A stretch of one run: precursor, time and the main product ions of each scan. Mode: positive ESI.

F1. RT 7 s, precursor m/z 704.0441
644.010 100.0; 645.016 10.9; 602.015 7.1; 622.026 5.5

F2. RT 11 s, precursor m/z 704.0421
644.011 100.0; 602.022 11.4; 645.015 9.9

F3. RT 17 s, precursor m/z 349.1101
349.108 100.0; 347.097 81.6; 329.084 7.0; 131.000 6.6; 205.069 5.5; 203.051 5.4

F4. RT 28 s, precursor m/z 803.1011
182.079 100.0; 183.081 13.7; 644.011 12.0; 622.031 11.1; 313.089 7.4; 181.129 4.1

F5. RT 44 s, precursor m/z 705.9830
644.011 100.0; 602.017 39.2; 705.981 38.4; 645.017 12.3; 603.016 6.6; 685.978 5.3

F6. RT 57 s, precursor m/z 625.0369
622.029 100.0; 623.032 17.6; 540.006 12.2; 477.989 4.4

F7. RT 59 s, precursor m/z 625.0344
622.029 100.0; 623.032 17.9; 540.007 10.9

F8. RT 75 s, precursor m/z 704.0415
644.011 100.0; 602.020 14.9; 645.016 14.6; 685.981 9.3; 646.011 5.3; 622.030 4.7

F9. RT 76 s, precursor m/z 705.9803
644.008 100.0; 705.974 25.5; 602.028 11.6; 645.010 9.4

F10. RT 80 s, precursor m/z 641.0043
602.022 100.0; 623.037 20.4; 90.976 20.1

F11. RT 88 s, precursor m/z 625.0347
622.029 100.0; 623.032 17.8; 540.006 10.8; 477.989 4.4

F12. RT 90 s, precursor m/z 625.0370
622.028 100.0; 623.031 17.7; 540.006 11.4; 477.990 4.4

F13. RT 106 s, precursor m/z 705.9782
644.010 100.0; 705.981 36.3; 645.009 25.8; 602.020 17.2; 685.965 8.3; 622.021 4.9

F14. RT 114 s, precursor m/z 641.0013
602.024 100.0; 582.010 25.4; 267.483 22.7

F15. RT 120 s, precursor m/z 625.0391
622.029 100.0; 623.031 18.1; 540.006 11.9; 477.990 4.5

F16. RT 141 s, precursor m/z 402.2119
202.108 100.0; 123.118 27.7; 145.049 24.1; 402.211 15.7; 102.092 11.9; 115.960 10.5; 203.112 9.4; 162.074 5.8; 81.072 4.3

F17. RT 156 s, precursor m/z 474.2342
260.113 100.0; 216.123 35.0; 203.056 26.4; 474.232 22.9; 123.118 22.3; 151.041 15.4; 261.116 13.6; 159.066 13.3; 147.045 12.2; 274.129 11.4; 102.093 11.0; 115.039 8.0; 222.113 6.7; 472.239 6.4; 252.123 6.0; 471.227 5.4; 453.179 5.2

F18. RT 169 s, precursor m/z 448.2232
353.186 100.0; 147.043 55.3; 354.190 23.0; 269.107 12.8; 270.109 6.3; 119.048 6.1; 148.048 4.8; 179.118 4.1

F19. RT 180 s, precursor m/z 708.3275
613.290 100.0; 151.040 42.3; 614.294 33.5; 708.328 25.7; 410.196 16.1; 396.183 15.0; 467.253 9.3; 611.276 8.7; 147.044 8.0; 706.343 4.4; 612.277 4.4; 615.300 4.3

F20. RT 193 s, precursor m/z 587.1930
151.039 100.0; 137.059 27.5; 231.066 19.4; 175.039 18.7; 558.017 14.1; 339.085 13.5; 297.113 13.2; 321.109 13.1; 257.080 11.8; 464.219 11.5; 233.077 9.1; 389.136 8.5; 465.222 8.3; 463.139 8.2; 391.114 7.3; 417.137 7.1; 152.042 7.0; 283.097 6.8; 147.043 6.5; 311.094 6.1; 293.082 5.9; 189.053 5.8; 429.134 5.6; 203.071 5.5; 131.050 5.4; 281.082 5.4; 341.103 5.3; 199.039 5.2; 462.206 5.1; 447.151 5.0; 475.993 4.9; 379.118 4.8; 463.211 4.7; 176.042 4.5; 466.232 4.4; 342.103 4.3

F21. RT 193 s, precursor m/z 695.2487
151.039 100.0; 137.060 23.7; 259.097 13.3; 471.141 11.5; 193.050 8.9; 152.042 8.8; 309.112 8.8; 211.059 6.9; 277.085 6.9; 499.177 5.8; 163.039 5.5; 175.076 5.4; 483.179 4.7; 125.060 4.6; 481.166 4.4; 339.120 4.2

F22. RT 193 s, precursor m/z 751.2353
751.234 100.0; 749.220 51.2; 395.110 24.8; 151.039 13.3; 379.121 12.4; 393.296 10.4; 655.303 8.7; 719.201 8.6; 343.160 7.7; 748.487 7.1; 720.209 7.0; 539.166 6.6; 393.131 5.1; 597.170 4.9; 396.116 4.4; 749.490 4.4; 690.234 4.1; 397.128 4.0; 731.193 4.0

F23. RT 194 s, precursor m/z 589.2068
151.039 100.0; 137.060 56.1; 297.113 40.3; 231.065 29.6; 321.114 18.4; 199.039 17.1; 152.043 13.4; 189.055 12.8; 429.134 12.2; 257.082 11.9; 175.039 11.1; 417.133 10.2; 298.114 10.2; 265.085 9.5; 553.186 8.3; 558.014 8.1; 203.073 7.9; 175.076 7.9; 463.141 7.6; 283.096 7.4; 131.049 7.3; 339.086 7.3; 259.100 6.8; 419.151 6.8; 232.068 6.5; 335.130 6.4; 341.108 6.4; 389.136 6.4; 311.093 6.2; 138.063 6.0; 309.111 6.0; 391.123 5.9; 323.131 5.9; 291.102 5.7; 333.115 5.7; 464.215 5.5

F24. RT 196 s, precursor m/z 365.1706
365.171 100.0; 329.194 15.3; 330.198 4.9; 151.038 3.9; 153.057 1.7; 363.271 1.6

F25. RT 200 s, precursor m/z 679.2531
151.040 100.0; 137.059 28.2; 339.125 17.1; 307.098 13.1; 321.115 11.6; 259.098 10.9; 297.110 10.8; 137.024 10.2; 326.112 9.3; 152.042 9.1; 163.076 7.8; 387.130 6.9; 323.128 6.8; 311.087 6.3; 364.127 6.2; 327.094 5.7; 277.088 5.4; 309.110 5.3; 179.069 5.2; 325.107 5.0; 233.082 5.0; 413.134 4.9; 337.099 4.7; 340.126 4.7; 197.081 4.4; 555.197 4.3; 558.210 4.3; 187.076 4.2; 164.078 4.1; 253.087 4.1; 291.086 4.1; 322.114 4.1; 584.305 4.1; 677.196 4.1; 417.131 4.1; 445.224 4.0

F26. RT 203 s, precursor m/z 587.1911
151.039 100.0; 283.097 30.9; 255.101 25.9; 407.148 14.9; 152.042 10.2; 284.102 5.8; 256.106 4.7; 389.138 4.5; 408.152 4.5; 223.075 4.4

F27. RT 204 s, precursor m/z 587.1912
151.039 100.0; 255.102 21.1; 283.096 19.9; 407.150 12.6; 152.042 8.9; 284.100 5.6

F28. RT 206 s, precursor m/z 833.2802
151.039 100.0; 681.233 19.7; 153.054 17.9; 259.098 9.2; 682.242 8.6; 152.042 8.3; 299.091 4.2; 814.254 4.2

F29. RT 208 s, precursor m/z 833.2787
151.039 100.0; 152.042 16.3; 153.055 12.6; 681.232 11.6; 259.097 7.0; 682.236 6.6; 813.252 5.8; 831.269 4.5; 363.124 4.5; 299.089 4.0

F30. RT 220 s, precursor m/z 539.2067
151.039 100.0; 137.060 43.8; 191.070 35.9; 321.112 26.5; 317.118 23.2; 347.128 21.2; 175.076 17.6; 333.113 15.6; 335.129 13.3; 359.128 12.2; 349.143 11.3; 307.096 8.6; 187.076 8.5; 303.102 8.4; 318.122 7.8; 201.091 6.8; 322.116 5.6; 334.117 5.6; 131.049 5.3; 348.133 5.2; 315.102 5.0; 313.086 5.0; 521.196 4.6; 192.073 4.4; 163.075 4.2; 138.062 4.1; 213.093 4.0
